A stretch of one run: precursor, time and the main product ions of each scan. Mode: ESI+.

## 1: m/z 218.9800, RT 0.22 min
Big peaks at m/z 218.984.
Small peaks at m/z 72.081,82.945,84.081,84.960,102.970,134.999,153.009,159.050,162.994,172.953,172.978,182.961,190.989,191.990,200.973,201.974,216.948.

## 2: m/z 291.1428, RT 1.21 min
Big peaks at m/z 259.115,291.141.
Mid-size peaks at m/z 273.132.
Small peaks at m/z 96.873,250.261.

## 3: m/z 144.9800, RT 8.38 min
Big peaks at m/z 121.966.
Mid-size peaks at m/z 62.929.
Small peaks at m/z 80.940,103.956,144.982.

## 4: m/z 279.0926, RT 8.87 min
Big peaks at m/z 279.093.
Small peaks at m/z 124.087,219.057.

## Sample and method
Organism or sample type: Homo sapiens
MS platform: Q Exactive
Preparation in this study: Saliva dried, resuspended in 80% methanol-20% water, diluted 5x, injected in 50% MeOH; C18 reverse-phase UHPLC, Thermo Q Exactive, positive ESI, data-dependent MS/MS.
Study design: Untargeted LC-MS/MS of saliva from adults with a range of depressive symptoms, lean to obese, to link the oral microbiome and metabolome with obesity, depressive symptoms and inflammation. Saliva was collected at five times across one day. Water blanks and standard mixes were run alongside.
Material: saliva
Time: waking
Extract: 80% methanol
Data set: SEED - Saliva Dataset
MassIVE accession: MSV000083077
